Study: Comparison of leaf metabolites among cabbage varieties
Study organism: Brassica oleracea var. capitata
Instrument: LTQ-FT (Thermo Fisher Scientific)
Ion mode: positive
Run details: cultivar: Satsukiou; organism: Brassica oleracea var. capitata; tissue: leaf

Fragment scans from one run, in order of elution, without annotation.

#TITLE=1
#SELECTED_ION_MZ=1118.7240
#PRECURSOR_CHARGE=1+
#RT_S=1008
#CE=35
# m/z (Th)	I
1087.0435	100
//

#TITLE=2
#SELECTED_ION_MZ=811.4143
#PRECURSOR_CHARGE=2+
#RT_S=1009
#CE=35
# m/z (Th)	I
666.2037	11
680.1212	46
680.8741	8
722.6849	12
727.7473	5
736.6685	100
737.5482	17
788.2332	18
788.9332	5
793.6437	8
802.0632	4
1065.5588	6
1066.5613	5
1164.5449	13
1165.5527	13
1166.4652	5
1221.6705	8
1222.5516	6
//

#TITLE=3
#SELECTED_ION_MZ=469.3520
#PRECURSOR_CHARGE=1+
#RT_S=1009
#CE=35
# m/z (Th)	I
197.2083	12
237.2625	8
253.2396	9
279.0998	9
310.1049	10
338.1258	100
356.1256	14
388.9327	29
394.1255	16
394.9958	16
423.7758	19
425.1749	9
431.0617	8
446.9246	21
448.6962	8
451.0600	96
451.9412	32
456.9134	11
//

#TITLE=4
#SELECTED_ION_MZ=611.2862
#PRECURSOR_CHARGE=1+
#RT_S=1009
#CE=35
# m/z (Th)	I
195.0696	14
196.1822	8
236.1532	6
237.2549	4
365.3725	7
366.2496	11
368.2640	4
369.3054	9
397.2720	48
398.2749	93
399.2315	16
436.2373	8
437.2195	11
448.2571	39
449.2654	100
450.3503	16
578.2640	29
579.3872	7
//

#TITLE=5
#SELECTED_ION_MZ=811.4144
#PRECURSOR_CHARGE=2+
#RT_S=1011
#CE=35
# m/z (Th)	I
665.8096	15
666.4598	9
680.0776	83
680.9182	12
722.7170	19
727.7359	8
736.4295	100
737.0866	100
788.1662	27
788.9948	8
793.1763	13
793.9890	10
801.7590	10
1065.5037	9
1164.5806	25
1165.5502	17
1221.5789	9
1222.5692	10
//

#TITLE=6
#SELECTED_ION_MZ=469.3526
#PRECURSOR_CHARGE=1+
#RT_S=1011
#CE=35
# m/z (Th)	I
253.1072	18
269.2602	18
276.1771	20
276.9774	14
356.1601	42
361.7281	19
372.9464	21
379.1631	24
404.1376	22
423.1869	31
424.0921	79
433.1458	36
434.1874	20
447.3723	71
451.0589	100
452.0434	13
454.5142	27
457.9377	48
//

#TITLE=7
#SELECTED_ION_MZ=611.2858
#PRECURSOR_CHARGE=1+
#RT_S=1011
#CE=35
# m/z (Th)	I
195.1441	14
196.1354	6
236.1755	7
365.2574	7
366.2876	12
368.2706	5
369.2921	9
397.2531	47
398.2735	100
399.2844	15
436.2194	7
437.2065	13
448.2332	42
449.2047	96
450.2334	16
578.2468	35
579.3399	8
593.2558	4
//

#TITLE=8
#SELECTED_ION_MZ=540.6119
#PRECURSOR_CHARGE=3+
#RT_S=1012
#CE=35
# m/z (Th)	I
235.1541	12
312.1685	10
356.2242	9
404.8838	11
408.2536	15
412.1119	16
426.3091	20
439.0116	11
444.2581	52
453.6421	10
479.7342	10
488.8113	9
491.3990	37
507.4636	30
525.9850	22
533.7949	11
736.4515	100
737.0753	22
//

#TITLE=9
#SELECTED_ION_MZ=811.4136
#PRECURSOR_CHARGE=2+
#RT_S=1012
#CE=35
# m/z (Th)	I
666.1537	11
666.8747	6
680.1780	51
681.0003	16
722.5682	7
723.3404	5
736.7027	100
737.4843	25
788.2501	15
788.9222	6
793.8381	6
1065.6691	6
1066.4922	6
1164.4886	12
1165.5840	15
1166.6783	6
1221.6461	6
1222.5751	9
//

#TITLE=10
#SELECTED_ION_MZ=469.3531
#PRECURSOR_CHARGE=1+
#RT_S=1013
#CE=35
# m/z (Th)	I
307.0555	23
320.2747	30
362.0403	54
369.4363	19
379.4462	51
381.2920	31
406.4661	21
410.2752	30
415.9335	28
421.7907	28
424.1780	22
437.1371	100
450.3326	26
451.2059	97
452.2779	20
453.1399	73
453.8387	36
456.9037	23
//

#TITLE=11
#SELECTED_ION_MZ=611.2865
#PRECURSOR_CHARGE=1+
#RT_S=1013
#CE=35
# m/z (Th)	I
195.1565	13
196.1711	7
236.2155	7
365.3238	5
366.2888	11
368.2729	6
369.1871	10
397.2898	41
398.3024	89
399.2544	16
436.3139	5
437.2117	14
448.2331	38
449.2441	100
450.2050	19
578.2702	31
579.2459	9
592.4069	5
//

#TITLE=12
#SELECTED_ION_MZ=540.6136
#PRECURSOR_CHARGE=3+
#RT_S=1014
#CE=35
# m/z (Th)	I
229.8191	21
293.1577	22
327.0536	21
379.0582	14
408.1630	27
409.3230	20
412.2260	36
426.4952	36
439.2173	22
440.5439	31
444.0662	32
454.2603	20
491.3268	43
522.7448	53
680.3585	18
736.3755	100
737.1534	13
970.7456	12
//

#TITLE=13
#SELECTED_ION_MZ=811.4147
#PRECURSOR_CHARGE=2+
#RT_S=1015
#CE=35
# m/z (Th)	I
666.1335	16
680.1144	48
681.0359	12
722.3913	8
723.1164	8
727.6664	4
736.6702	100
737.4770	24
788.2228	24
793.1257	5
793.9482	5
1065.4749	5
1066.5326	6
1164.5011	15
1165.5222	16
1166.5990	5
1221.6292	5
1222.4630	6
//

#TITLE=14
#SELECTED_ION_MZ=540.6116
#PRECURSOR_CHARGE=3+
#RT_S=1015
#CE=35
# m/z (Th)	I
227.9165	34
239.1072	39
251.9287	24
286.2629	19
310.0135	23
318.4270	35
398.1959	35
412.1411	21
427.0902	32
471.8184	22
474.1265	61
482.9088	57
498.5571	43
522.1116	80
531.2695	77
660.2526	50
736.2015	100
863.2810	20
//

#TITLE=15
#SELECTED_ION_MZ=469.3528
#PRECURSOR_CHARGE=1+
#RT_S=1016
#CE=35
# m/z (Th)	I
215.2251	22
218.0775	14
231.2826	15
233.1729	10
281.2521	37
283.1731	15
307.1421	11
310.0715	14
320.3093	13
359.8894	53
386.3425	60
396.1395	100
402.8991	52
408.2150	14
413.3957	15
423.6667	12
448.1909	26
451.1607	43
//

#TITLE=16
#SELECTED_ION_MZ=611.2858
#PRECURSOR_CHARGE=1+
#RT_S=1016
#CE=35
# m/z (Th)	I
195.0492	13
196.0869	7
236.1769	6
365.1838	7
366.2469	12
368.2588	7
369.2090	9
397.2187	46
398.2387	100
399.2451	16
436.1904	6
437.2258	13
448.2404	40
449.2151	94
450.2138	17
578.2455	32
579.2950	10
593.2850	5
//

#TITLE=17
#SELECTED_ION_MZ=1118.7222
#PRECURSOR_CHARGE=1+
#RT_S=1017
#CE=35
# m/z (Th)	I
688.3808	100
1099.9274	83
//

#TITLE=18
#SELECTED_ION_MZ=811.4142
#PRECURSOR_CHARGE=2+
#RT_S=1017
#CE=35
# m/z (Th)	I
666.1370	12
680.1722	47
680.9517	12
722.9376	14
728.0004	6
736.7189	100
737.6174	18
787.9393	6
788.5496	14
793.2557	6
793.9508	6
1065.4568	5
1066.4540	5
1164.5383	10
1165.6008	15
1166.6219	3
1221.6528	5
1222.7102	7
//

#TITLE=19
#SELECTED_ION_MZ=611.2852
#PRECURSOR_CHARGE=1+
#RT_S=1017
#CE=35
# m/z (Th)	I
195.1220	12
196.1450	5
236.1583	6
365.2247	8
366.2363	12
368.1879	7
369.2765	12
397.2859	47
398.2724	100
399.3266	16
436.1915	8
437.1580	13
448.2444	39
449.2120	99
450.1899	21
578.2880	30
579.2733	8
593.2651	5
//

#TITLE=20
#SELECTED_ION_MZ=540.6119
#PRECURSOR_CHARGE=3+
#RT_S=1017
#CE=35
# m/z (Th)	I
301.0134	7
312.4929	7
397.4763	7
412.0936	25
449.2786	6
452.2586	7
467.2543	7
468.8914	15
482.3284	15
482.9849	12
497.6123	8
510.0488	8
510.8524	12
523.2364	9
525.6698	23
532.3178	9
666.6434	8
736.7849	100
//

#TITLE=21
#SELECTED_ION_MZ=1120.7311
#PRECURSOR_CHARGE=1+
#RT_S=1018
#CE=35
# m/z (Th)	I
666.4144	22
674.3986	20
756.4738	7
765.1969	19
778.0797	37
779.2140	21
869.6851	24
877.8995	19
890.2721	59
964.6501	36
988.3951	26
989.8922	100
1008.0249	12
1010.5052	70
1062.5566	13
1091.1250	35
1093.7352	63
//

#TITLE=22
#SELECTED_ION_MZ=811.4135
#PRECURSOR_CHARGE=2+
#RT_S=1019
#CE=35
# m/z (Th)	I
666.1790	13
680.0966	51
680.8846	8
722.6865	10
727.7807	4
736.6205	100
737.5515	18
788.2034	16
793.1904	7
794.0157	5
801.7617	6
994.4581	4
1065.5222	7
1066.4915	5
1164.5591	16
1165.5615	11
1221.5675	6
1222.5702	5
//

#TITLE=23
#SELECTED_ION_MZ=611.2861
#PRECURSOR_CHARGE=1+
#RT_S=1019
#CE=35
# m/z (Th)	I
195.0654	13
196.1284	5
236.1844	7
365.2828	4
366.2251	11
368.1353	5
369.2383	10
397.2029	40
398.2283	98
399.3193	24
436.1671	6
437.1514	13
448.2530	41
449.2510	100
450.2707	29
578.2712	29
579.3836	15
593.3871	4
//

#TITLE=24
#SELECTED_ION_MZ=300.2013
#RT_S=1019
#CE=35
# m/z (Th)	I
283.1192	100
//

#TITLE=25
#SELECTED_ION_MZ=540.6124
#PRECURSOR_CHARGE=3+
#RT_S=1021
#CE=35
# m/z (Th)	I
269.9873	12
311.1648	35
320.9731	20
337.9409	12
357.1248	17
368.1744	15
386.2646	29
408.3121	13
412.1699	32
459.3466	39
462.2404	27
481.9771	40
512.2551	16
640.3429	24
680.0543	52
685.1963	17
736.5435	100
872.7144	18
//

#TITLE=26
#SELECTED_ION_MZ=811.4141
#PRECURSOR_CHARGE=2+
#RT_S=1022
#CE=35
# m/z (Th)	I
666.2122	9
680.2142	65
680.9412	18
722.8217	14
723.4705	7
728.1785	7
736.4824	54
737.0834	100
788.2546	24
789.0072	8
793.5114	14
794.4655	5
1065.5393	7
1066.4895	10
1164.5460	17
1165.5878	23
1221.6033	7
1222.6001	9
//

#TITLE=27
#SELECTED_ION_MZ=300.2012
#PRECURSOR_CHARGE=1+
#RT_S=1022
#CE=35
# m/z (Th)	I
283.1308	100
//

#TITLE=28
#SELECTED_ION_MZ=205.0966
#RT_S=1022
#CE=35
# m/z (Th)	I
188.0531	100
//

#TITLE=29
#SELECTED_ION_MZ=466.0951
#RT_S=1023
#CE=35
# m/z (Th)	I
156.1867	3
207.1829	16
211.1799	4
223.8177	6
251.9786	6
308.0999	7
368.7615	100
391.0357	4
434.0844	88
447.1436	8
448.3439	25
449.0442	21
456.3580	5
//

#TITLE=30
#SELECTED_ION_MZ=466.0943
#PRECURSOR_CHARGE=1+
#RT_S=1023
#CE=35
# m/z (Th)	I
206.1020	3
206.8857	8
334.1097	9
368.8557	100
434.1248	32
448.2906	15
449.0573	10
454.3992	13
//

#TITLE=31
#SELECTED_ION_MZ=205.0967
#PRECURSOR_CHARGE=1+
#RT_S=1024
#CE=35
# m/z (Th)	I
188.0728	100
//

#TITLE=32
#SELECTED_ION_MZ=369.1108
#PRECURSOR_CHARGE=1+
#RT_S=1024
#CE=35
# m/z (Th)	I
130.1093	5
207.0842	100
//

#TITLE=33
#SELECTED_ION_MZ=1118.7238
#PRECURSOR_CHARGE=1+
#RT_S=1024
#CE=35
# m/z (Th)	I
507.0975	17
885.7065	27
971.4797	6
1092.1648	100
//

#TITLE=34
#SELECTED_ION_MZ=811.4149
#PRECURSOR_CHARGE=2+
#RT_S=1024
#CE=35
# m/z (Th)	I
666.5519	11
679.7799	9
680.4593	46
722.7179	11
723.5494	5
727.9557	5
736.6926	100
737.4897	28
788.2049	18
789.1112	7
793.6759	5
1065.5117	3
1066.5219	5
1164.5192	10
1165.5464	12
1166.5724	5
1221.7086	4
1222.6111	6
//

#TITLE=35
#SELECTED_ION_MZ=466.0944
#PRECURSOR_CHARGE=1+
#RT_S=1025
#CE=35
# m/z (Th)	I
207.1704	20
368.8469	100
433.9960	18
//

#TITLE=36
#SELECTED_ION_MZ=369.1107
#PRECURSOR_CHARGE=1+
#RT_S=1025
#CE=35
# m/z (Th)	I
130.0999	5
207.0527	100
//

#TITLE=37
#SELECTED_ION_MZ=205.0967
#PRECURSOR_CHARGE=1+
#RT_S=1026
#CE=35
# m/z (Th)	I
188.0976	100
//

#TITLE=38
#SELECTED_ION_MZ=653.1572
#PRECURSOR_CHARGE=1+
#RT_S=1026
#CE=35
# m/z (Th)	I
265.0611	10
340.9280	12
369.2714	7
473.1458	15
480.9404	12
487.0533	7
491.1169	11
550.3659	14
555.2988	5
564.3720	12
572.6520	10
592.3669	15
607.2651	100
609.6033	14
620.6650	13
625.1409	16
635.0097	9
638.8837	15
//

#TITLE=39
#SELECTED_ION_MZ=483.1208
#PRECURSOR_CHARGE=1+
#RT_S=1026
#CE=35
# m/z (Th)	I
185.1594	27
187.0444	4
283.3134	32
303.2945	4
320.3040	25
361.3399	10
365.3409	16
371.4559	13
391.4735	8
449.3368	10
465.2856	100
465.9706	38
//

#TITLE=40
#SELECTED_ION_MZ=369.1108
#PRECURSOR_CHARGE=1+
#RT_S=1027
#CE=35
# m/z (Th)	I
130.1416	4
207.0992	100
//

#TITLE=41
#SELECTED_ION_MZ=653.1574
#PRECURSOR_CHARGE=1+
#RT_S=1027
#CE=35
# m/z (Th)	I
195.1631	8
309.0333	17
382.0897	7
398.2422	6
422.1014	9
441.6934	5
472.9553	12
487.0900	7
491.2036	18
571.2598	15
572.5901	100
590.4072	4
593.4178	13
607.2776	64
625.5220	12
635.2200	17
//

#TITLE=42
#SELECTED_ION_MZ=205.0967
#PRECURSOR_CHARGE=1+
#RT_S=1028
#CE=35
# m/z (Th)	I
188.0481	100
//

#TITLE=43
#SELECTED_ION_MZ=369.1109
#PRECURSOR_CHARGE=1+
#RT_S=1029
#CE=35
# m/z (Th)	I
207.0734	100
//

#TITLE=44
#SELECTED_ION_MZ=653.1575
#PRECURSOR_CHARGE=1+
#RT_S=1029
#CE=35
# m/z (Th)	I
368.8470	100
414.4980	15
572.7902	13
607.3083	83
625.2315	24
636.5569	16
//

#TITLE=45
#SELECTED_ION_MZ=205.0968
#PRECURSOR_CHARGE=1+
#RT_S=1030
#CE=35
# m/z (Th)	I
188.0980	100
//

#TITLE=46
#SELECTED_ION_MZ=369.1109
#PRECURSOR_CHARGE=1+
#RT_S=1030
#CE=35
# m/z (Th)	I
130.0836	4
207.0927	100
//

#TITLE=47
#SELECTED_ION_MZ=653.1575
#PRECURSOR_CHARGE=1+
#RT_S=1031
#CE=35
# m/z (Th)	I
204.9956	16
395.2516	38
408.1786	30
411.6791	12
440.3299	17
507.2888	16
572.8270	37
607.1861	100
623.0106	8
//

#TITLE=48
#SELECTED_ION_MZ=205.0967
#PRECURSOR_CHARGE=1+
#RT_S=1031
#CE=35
# m/z (Th)	I
188.1126	100
//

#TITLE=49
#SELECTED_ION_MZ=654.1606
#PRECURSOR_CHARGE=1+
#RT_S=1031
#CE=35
# m/z (Th)	I
398.1987	50
458.4550	26
506.9600	45
563.3482	27
569.1919	69
596.1663	33
606.9214	22
608.2061	37
612.1001	26
625.1423	31
626.3499	20
636.9839	100
//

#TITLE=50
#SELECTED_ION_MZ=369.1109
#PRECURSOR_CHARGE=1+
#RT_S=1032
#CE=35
# m/z (Th)	I
130.1736	4
174.1261	4
207.1045	100
//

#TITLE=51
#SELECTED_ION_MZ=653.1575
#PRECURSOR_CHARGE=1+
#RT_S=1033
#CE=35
# m/z (Th)	I
195.0535	5
422.0891	8
441.3833	28
491.3461	100
522.1901	17
572.8939	8
607.2836	50
625.2316	25
//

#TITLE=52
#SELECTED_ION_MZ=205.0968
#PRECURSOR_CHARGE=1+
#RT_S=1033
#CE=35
# m/z (Th)	I
188.0535	100
//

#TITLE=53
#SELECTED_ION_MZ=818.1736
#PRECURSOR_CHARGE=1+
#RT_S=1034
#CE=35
# m/z (Th)	I
571.2921	6
642.2422	6
665.8752	29
679.8378	40
680.4570	8
681.4875	8
687.1199	5
687.8559	11
722.5749	8
727.4443	7
729.5648	4
736.3498	76
743.6414	7
744.3937	12
777.2238	14
777.9815	42
786.3166	100
800.9653	15
//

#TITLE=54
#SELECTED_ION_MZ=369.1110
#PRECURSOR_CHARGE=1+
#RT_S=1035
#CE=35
# m/z (Th)	I
130.1183	5
207.0905	100
//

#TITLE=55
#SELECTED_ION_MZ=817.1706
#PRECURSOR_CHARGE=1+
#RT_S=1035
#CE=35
# m/z (Th)	I
248.1320	12
454.3236	11
510.3076	44
550.1551	35
642.5056	49
661.4409	23
672.0195	100
729.3715	70
742.4033	27
794.9660	98
//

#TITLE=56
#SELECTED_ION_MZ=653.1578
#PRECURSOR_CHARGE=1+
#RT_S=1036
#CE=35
# m/z (Th)	I
303.1731	34
368.9697	22
380.8668	10
390.3139	29
425.0501	14
431.4722	13
450.4124	24
454.9625	13
461.2281	19
473.1161	34
491.1402	14
548.9509	29
575.2003	32
607.4278	100
620.7704	37
623.2114	15
624.3161	59
625.0021	11
//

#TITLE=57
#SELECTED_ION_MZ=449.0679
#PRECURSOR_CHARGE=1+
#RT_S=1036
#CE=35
# m/z (Th)	I
130.0745	14
144.1249	4
174.1313	5
207.1267	100
259.1697	13
259.9517	3
284.0958	4
298.2768	6
300.9942	5
368.9514	54
377.1760	4
406.3731	6
431.0812	15
//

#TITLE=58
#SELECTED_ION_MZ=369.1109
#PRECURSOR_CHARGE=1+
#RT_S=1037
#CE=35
# m/z (Th)	I
207.1159	100
//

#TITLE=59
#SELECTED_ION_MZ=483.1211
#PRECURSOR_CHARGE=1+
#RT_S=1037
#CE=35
# m/z (Th)	I
235.0334	5
253.1814	4
283.0160	13
291.1377	5
320.2240	8
321.1523	18
351.9941	4
441.9122	4
448.2461	11
452.8085	10
465.2899	100
466.1134	23
474.3725	21
//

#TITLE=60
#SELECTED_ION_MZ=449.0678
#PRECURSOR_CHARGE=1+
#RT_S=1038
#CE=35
# m/z (Th)	I
130.1465	8
195.0242	16
204.0550	3
207.1155	100
236.1903	3
259.7867	9
266.0948	3
273.1964	8
284.0258	12
301.0423	3
351.1946	8
368.8867	42
392.1495	5
402.0455	3
430.7162	15
431.3272	4
435.4580	4
//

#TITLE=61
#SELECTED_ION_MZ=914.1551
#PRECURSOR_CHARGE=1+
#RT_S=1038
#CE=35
# m/z (Th)	I
559.7933	34
627.0386	62
690.1393	100
749.0356	36
785.2849	61
837.4932	33
896.7783	19
//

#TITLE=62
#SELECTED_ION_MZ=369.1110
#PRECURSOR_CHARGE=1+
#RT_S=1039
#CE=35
# m/z (Th)	I
130.1282	5
174.1912	3
207.0409	100
//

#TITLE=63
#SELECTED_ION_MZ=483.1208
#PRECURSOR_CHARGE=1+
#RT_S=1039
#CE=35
# m/z (Th)	I
283.1933	5
303.0568	7
320.2734	10
395.4298	6
409.3542	5
419.2159	4
424.2635	4
436.7228	5
453.1228	4
464.2311	8
465.4561	100
466.2237	14
//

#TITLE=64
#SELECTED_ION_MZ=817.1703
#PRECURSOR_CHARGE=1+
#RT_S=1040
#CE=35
# m/z (Th)	I
441.8119	13
464.8538	16
538.2896	13
544.3373	11
561.3527	25
673.5184	14
686.7672	33
687.5162	38
716.5657	25
726.2856	14
736.8773	16
743.4589	100
780.0101	16
781.4194	15
793.2756	20
795.0677	42
799.9951	32
808.1420	12
//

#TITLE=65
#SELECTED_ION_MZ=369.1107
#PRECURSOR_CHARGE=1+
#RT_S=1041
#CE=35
# m/z (Th)	I
130.1708	4
174.1446	3
207.0281	100
//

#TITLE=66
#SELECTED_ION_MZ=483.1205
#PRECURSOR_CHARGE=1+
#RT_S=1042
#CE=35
# m/z (Th)	I
160.1662	9
177.1559	6
271.1580	6
283.2203	17
320.2805	22
321.2131	10
332.1410	23
354.4225	16
367.7250	12
377.8984	14
381.0650	8
401.0215	16
404.6905	19
438.0560	10
459.5180	26
461.2936	27
465.4227	100
473.2671	18
//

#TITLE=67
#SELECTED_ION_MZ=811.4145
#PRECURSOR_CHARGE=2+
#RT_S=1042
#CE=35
# m/z (Th)	I
665.7974	5
666.5101	10
680.1213	47
680.9789	11
722.6286	12
723.4973	5
736.6579	100
737.3932	17
787.8216	8
788.5366	18
793.1066	5
793.9486	7
1065.3817	7
1066.5200	5
1164.5646	14
1165.5862	12
1221.5684	6
1222.6218	6
//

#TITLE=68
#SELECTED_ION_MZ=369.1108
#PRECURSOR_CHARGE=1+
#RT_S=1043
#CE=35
# m/z (Th)	I
130.1371	5
174.1885	4
207.1380	100
249.1373	3
//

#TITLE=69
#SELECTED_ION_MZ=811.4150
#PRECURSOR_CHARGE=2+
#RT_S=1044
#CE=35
# m/z (Th)	I
665.8768	8
666.5401	7
680.0826	54
681.0245	10
722.6843	15
727.9021	6
736.6313	100
737.4703	20
788.3065	21
793.2104	7
794.1374	5
801.7023	5
1065.5526	6
1066.4797	4
1164.5256	17
1165.5699	10
1221.6088	7
1222.6372	5
//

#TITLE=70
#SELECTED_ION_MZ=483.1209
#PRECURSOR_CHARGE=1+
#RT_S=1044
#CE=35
# m/z (Th)	I
252.8075	5
320.3468	5
385.0991	6
394.0855	5
417.8499	14
431.4027	7
435.3994	13
436.1584	8
438.3962	12
442.2292	20
446.4431	6
447.3367	19
458.8232	16
465.2034	100
466.1255	17
470.3424	17
471.0307	16
474.2702	36
//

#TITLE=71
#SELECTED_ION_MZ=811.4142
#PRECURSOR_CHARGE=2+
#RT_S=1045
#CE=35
# m/z (Th)	I
666.1424	12
680.1235	52
681.0486	6
722.6533	14
727.9531	4
736.5875	100
737.4574	20
787.8098	9
788.5614	12
793.2341	7
794.0792	7
801.7132	6
1065.5027	7
1066.4081	5
1164.5465	15
1165.6234	11
1221.5728	6
1222.6740	5
//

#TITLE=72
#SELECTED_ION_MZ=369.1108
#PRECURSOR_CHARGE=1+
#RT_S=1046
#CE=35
# m/z (Th)	I
207.1105	100
249.0497	10
327.2177	11
328.1053	3
333.3516	4
351.1206	8
352.0963	4
//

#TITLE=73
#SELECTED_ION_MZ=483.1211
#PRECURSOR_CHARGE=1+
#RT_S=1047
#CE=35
# m/z (Th)	I
283.3213	6
303.2964	14
320.2772	18
324.9653	9
344.3453	6
354.0134	11
362.3148	8
383.2073	12
385.2422	7
397.4708	9
402.2532	13
426.8906	16
438.3071	13
440.1447	11
442.0082	29
454.8139	10
465.1643	100
465.8759	53
//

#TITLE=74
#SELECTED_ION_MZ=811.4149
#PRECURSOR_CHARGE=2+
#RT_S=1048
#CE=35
# m/z (Th)	I
666.1227	18
679.8231	41
680.5350	51
722.6694	23
727.6674	6
736.3162	90
737.0460	100
788.0840	34
793.1907	10
794.0400	6
801.7870	8
994.3870	7
1065.5388	12
1066.5737	6
1164.5942	20
1165.5850	17
1221.5601	10
1222.6127	7
//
